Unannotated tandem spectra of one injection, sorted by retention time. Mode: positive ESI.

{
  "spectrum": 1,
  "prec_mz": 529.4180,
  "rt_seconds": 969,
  "MZ": [59.0629, 88.1145, 102.1290, 139.0872, 139.1224, 322.9349, 338.9823, 365.1402, 368.2873, 425.0134, 469.1075, 469.2070, 529.4213],
  "I": [53, 3, 6, 1, 27, 2, 8, 2, 4, 4, 4, 11, 100]
}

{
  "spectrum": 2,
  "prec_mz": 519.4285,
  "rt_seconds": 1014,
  "MZ": [87.0560, 127.1121, 129.1025, 328.2558, 329.2566, 330.2611, 356.2865, 357.2901, 358.2284, 358.2915, 398.9706, 413.2649, 414.9852, 437.1874, 459.0638, 459.2003, 484.3341, 519.4305],
  "I": [14, 7, 54, 26, 37, 33, 37, 59, 11, 68, 7, 24, 10, 8, 10, 20, 14, 100]
}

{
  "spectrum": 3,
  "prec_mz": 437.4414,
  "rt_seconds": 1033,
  "MZ": [88.1130, 102.1273, 149.0249, 150.0326, 256.9634, 256.9905, 274.9746, 316.8998, 316.9857, 317.0290, 334.9913, 350.3431, 377.0436, 377.1964, 377.2451, 396.2793, 420.3204, 437.4474],
  "I": [56, 3, 8, 6, 100, 6, 32, 10, 13, 5, 4, 6, 4, 9, 20, 4, 15, 26]
}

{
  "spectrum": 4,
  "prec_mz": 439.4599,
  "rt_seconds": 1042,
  "MZ": [57.0726, 88.1127, 102.1307, 214.9520, 256.9644, 258.9638, 259.9487, 274.9411, 274.9716, 276.9680, 318.8925, 318.9691, 318.9996, 352.3666, 422.3481, 439.4625],
  "I": [3, 100, 5, 18, 12, 8, 7, 5, 8, 1, 3, 9, 4, 14, 18, 50]
}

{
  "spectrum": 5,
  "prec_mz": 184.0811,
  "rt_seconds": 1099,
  "MZ": [77.0386, 82.9990, 101.0075, 101.9712, 102.0118, 111.0010, 119.0175, 124.0243, 125.0268, 125.1088, 142.0307, 142.0389, 143.0184, 143.0543, 149.0208, 161.0643, 167.1169, 184.0828],
  "I": [1, 100, 87, 4, 1, 6, 17, 44, 4, 2, 5, 3, 12, 25, 3, 11, 2, 10]
}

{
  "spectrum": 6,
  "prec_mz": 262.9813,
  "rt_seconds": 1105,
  "MZ": [82.9984, 98.9761, 101.0081, 101.9714, 102.9704, 104.9933, 119.0201, 143.0198, 143.0558, 161.0296, 161.0651, 162.0028, 180.9765, 203.0385, 203.0760, 203.1128, 221.0497, 262.9815],
  "I": [20, 8, 36, 7, 7, 48, 8, 35, 18, 12, 16, 10, 13, 17, 20, 7, 6, 100]
}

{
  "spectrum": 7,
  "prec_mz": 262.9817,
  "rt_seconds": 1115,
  "MZ": [82.9986, 98.9761, 101.0086, 101.9728, 104.9931, 119.0174, 143.0190, 143.0544, 161.0292, 161.0640, 162.0031, 180.9780, 203.0394, 203.0764, 203.1136, 220.9697, 221.0468, 262.9811],
  "I": [17, 10, 51, 6, 72, 10, 37, 27, 14, 16, 10, 18, 17, 26, 10, 10, 5, 100]
}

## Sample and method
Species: Homo sapiens
Clinical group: proliferative diabetic retinopathy
Material: vitreous body
Method: positive mode
Dataset: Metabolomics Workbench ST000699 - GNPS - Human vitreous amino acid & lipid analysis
